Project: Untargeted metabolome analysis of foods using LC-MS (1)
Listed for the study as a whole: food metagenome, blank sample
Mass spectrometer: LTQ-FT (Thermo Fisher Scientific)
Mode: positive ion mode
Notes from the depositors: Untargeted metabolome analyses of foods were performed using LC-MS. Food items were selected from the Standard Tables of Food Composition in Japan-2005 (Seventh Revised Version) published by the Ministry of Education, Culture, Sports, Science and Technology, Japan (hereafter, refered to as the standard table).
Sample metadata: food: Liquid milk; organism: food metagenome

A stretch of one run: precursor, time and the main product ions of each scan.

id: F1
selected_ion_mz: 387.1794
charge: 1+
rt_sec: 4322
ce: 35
# Product m/z;rel_int
118.986;157
119.989;22
126.925;274
127.973;58
137.184;91
138.021;49
145.978;10
175.966;36
202.878;105
214.190;26
232.898;125
234.014;247
244.962;36
245.942;80
247.284;74
262.923;355
264.062;306
265.063;238
266.122;193
266.993;16
277.929;23
281.045;999
282.167;727
289.270;28
295.905;12
297.902;10
304.296;33
317.284;26
325.110;105
328.879;10
347.083;18
352.073;31
353.158;15
369.396;92
370.297;192
371.202;52

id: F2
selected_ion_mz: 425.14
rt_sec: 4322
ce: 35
# Product m/z;rel_int
274.847;151
281.334;254
283.327;77
291.240;260
333.157;146
335.131;238
352.223;681
379.297;417
389.313;562
396.485;229
405.907;506
407.421;999

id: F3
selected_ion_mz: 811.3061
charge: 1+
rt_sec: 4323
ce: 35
# Product m/z;rel_int
612.419;999
750.216;611

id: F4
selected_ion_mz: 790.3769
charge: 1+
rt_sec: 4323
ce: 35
# Product m/z;rel_int
405.229;338
437.311;211
544.077;999
755.793;294
774.124;601

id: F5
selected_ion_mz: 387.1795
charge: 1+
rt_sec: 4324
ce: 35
# Product m/z;rel_int
119.019;345
120.148;200
126.920;817
127.857;56
136.842;47
144.881;142
146.035;53
185.082;249
232.972;80
233.766;67
244.991;117
246.201;118
261.958;93
263.261;750
264.095;513
265.331;178
266.215;604
270.328;151
281.125;971
282.085;999
287.127;34
299.104;67
320.998;82
339.060;245
344.280;101
352.951;365
370.132;417
371.454;121

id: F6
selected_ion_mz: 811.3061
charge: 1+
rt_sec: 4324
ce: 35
# Product m/z;rel_int
417.499;284
776.144;206
781.257;999

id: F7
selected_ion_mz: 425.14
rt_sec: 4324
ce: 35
# Product m/z;rel_int
140.831;150
199.052;110
207.167;60
237.105;81
247.147;478
251.030;201
252.283;247
263.225;404
265.302;80
267.285;283
275.153;108
277.162;143
293.305;309
325.394;491
326.992;156
332.004;756
340.181;235
345.960;345
347.897;66
365.360;269
379.409;436
380.067;108
383.406;162
384.374;103
389.068;169
406.329;999
407.143;386

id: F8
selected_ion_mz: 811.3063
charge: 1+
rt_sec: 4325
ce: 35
# Product m/z;rel_int
425.229;196
529.138;175
538.154;382
661.158;999
708.586;209
766.638;137
768.267;451

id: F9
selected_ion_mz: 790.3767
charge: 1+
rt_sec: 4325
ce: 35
# Product m/z;rel_int
774.689;999

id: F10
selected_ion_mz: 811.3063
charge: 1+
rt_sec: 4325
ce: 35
# Product m/z;rel_int
405.389;532
426.296;288
484.336;999
794.052;489

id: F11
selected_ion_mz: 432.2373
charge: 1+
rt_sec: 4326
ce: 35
# Product m/z;rel_int
126.942;22
214.893;20
256.126;26
262.733;28
267.021;39
281.054;48
302.141;12
369.195;42
387.118;999

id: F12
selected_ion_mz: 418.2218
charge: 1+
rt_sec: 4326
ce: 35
# Product m/z;rel_int
267.155;24
268.190;24
281.247;47
282.161;25
331.327;10
369.993;27
387.087;124
388.199;999
401.364;22

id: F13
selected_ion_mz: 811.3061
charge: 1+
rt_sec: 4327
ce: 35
# Product m/z;rel_int
391.201;689
425.166;275
520.901;426
552.955;130
623.353;250
670.954;150
775.641;999
793.652;428
795.532;651

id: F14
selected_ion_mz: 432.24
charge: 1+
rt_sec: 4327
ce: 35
# Product m/z;rel_int
188.922;20
203.098;19
263.231;44
264.998;24
267.092;19
281.116;96
318.206;12
342.279;20
369.213;60
387.190;999
387.809;10
388.908;26
414.260;18

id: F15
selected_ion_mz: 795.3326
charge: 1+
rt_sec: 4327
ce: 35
# Product m/z;rel_int
409.279;999
511.486;27
565.284;59
658.877;87
693.375;40
723.147;42
735.122;38
749.046;25
777.082;138

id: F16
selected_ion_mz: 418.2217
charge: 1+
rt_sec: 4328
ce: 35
# Product m/z;rel_int
127.127;20
144.881;10
148.094;14
259.213;18
267.872;32
281.161;27
282.268;70
327.179;11
370.095;70
388.095;999
401.233;11

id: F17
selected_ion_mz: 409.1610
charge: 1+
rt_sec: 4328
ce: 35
# Product m/z;rel_int
211.179;59
237.143;40
289.064;999
290.288;79
318.994;67
320.076;29
337.283;55
355.406;33
359.172;91
363.264;52
379.107;80
389.300;64
391.016;830
391.723;112

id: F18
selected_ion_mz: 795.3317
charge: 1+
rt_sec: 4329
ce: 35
# Product m/z;rel_int
409.270;999
636.533;31
672.025;21
714.110;28

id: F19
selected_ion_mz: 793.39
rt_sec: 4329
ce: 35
# Product m/z;rel_int
455.672;155
519.325;689
596.459;108
611.856;720
642.453;307
693.095;225
713.321;632
757.372;999

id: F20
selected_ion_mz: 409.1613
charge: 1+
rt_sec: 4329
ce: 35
# Product m/z;rel_int
133.074;13
145.155;71
223.165;16
235.216;49
274.076;11
285.111;46
289.165;999
290.279;37
308.340;42
321.028;21
349.284;83
350.055;21
363.041;39
372.454;18
391.286;161
393.261;34

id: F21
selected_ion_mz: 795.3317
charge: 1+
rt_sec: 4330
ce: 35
# Product m/z;rel_int
321.309;151
327.133;182
341.652;221
409.179;375
410.278;999
454.701;244
758.167;163

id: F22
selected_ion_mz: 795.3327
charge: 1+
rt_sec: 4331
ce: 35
# Product m/z;rel_int
408.817;452
409.481;999
547.927;790
777.125;151
785.140;586

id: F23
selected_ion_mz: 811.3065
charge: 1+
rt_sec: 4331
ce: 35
# Product m/z;rel_int
427.042;769
706.805;423
794.245;748
795.537;999

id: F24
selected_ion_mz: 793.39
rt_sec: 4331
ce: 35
# Product m/z;rel_int
283.885;185
466.836;378
511.395;108
548.665;262
576.006;204
665.415;557
674.486;661
729.185;363
737.300;420
757.054;540
757.880;999
765.604;268
773.755;575

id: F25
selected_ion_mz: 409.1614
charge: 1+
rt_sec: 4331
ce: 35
# Product m/z;rel_int
150.198;46
162.915;26
177.033;170
198.995;36
205.048;34
213.220;80
217.006;30
229.095;121
235.199;80
237.258;39
244.956;43
265.124;51
273.147;100
281.162;104
289.039;999
290.079;49
296.858;59
314.825;98
325.374;45
332.757;44
338.092;35
349.151;248
352.265;78
357.766;35
367.768;122
391.339;329

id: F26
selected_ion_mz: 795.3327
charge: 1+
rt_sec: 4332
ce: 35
# Product m/z;rel_int
409.008;883
488.708;260
692.169;225
739.118;999
757.685;608

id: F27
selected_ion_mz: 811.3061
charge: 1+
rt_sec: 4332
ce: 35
# Product m/z;rel_int
425.171;207
443.488;317
605.722;331
614.423;431
725.320;563
733.210;499
794.836;999

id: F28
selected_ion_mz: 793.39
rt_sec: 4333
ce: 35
# Product m/z;rel_int
406.385;999
417.049;178
659.220;203
729.141;98
735.706;103
775.362;271

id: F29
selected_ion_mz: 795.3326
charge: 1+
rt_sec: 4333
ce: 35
# Product m/z;rel_int
493.936;206
678.110;251
692.366;595
711.686;999
745.986;321
766.323;392

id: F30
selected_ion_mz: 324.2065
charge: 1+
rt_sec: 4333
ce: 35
# Product m/z;rel_int
212.122;14
264.197;14
268.186;999

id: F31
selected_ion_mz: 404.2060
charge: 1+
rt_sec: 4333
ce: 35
# Product m/z;rel_int
286.249;100
288.825;23
290.030;11
341.269;17
346.123;456
346.759;115
357.281;20
365.052;32
370.179;33
370.781;20
376.238;24
381.283;14
389.131;999

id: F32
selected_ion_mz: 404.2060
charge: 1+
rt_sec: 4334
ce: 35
# Product m/z;rel_int
355.319;10
369.036;17
387.219;999

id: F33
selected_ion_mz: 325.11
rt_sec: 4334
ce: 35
# Product m/z;rel_int
162.903;19
212.202;31
268.137;999
269.151;541
270.978;24
288.966;123
307.168;124

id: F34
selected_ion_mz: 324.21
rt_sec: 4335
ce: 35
# Product m/z;rel_int
212.116;34
268.152;999

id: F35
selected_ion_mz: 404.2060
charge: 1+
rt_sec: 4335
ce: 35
# Product m/z;rel_int
271.076;42
286.240;44
315.212;12
342.317;37
343.205;25
346.252;999
356.726;20
364.334;37
370.232;52
371.234;78
389.079;859

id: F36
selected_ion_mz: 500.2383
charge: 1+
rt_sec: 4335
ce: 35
# Product m/z;rel_int
173.042;360
259.022;430
341.187;467
349.349;395
353.161;329
359.389;88
365.087;278
368.903;171
387.003;237
399.306;135
402.244;443
406.284;947
426.358;258
433.458;810
437.454;443
459.768;368
466.129;463
472.804;78
482.465;354
483.175;999
484.105;359

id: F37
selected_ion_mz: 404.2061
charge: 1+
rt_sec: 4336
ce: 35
# Product m/z;rel_int
281.087;13
369.112;22
387.031;999

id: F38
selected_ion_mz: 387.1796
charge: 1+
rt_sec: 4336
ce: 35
# Product m/z;rel_int
118.989;135
126.958;166
129.024;27
137.086;37
145.021;112
185.114;31
203.054;35
221.123;13
223.185;59
233.043;127
245.065;137
262.942;546
265.182;232
281.088;999
284.207;23
315.288;13
318.338;13
369.200;255

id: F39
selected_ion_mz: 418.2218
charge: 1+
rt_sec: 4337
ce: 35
# Product m/z;rel_int
263.056;22
265.217;11
267.040;36
281.135;68
369.274;48
387.113;999

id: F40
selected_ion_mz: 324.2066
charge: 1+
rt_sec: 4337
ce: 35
# Product m/z;rel_int
212.100;21
264.183;21
268.188;999
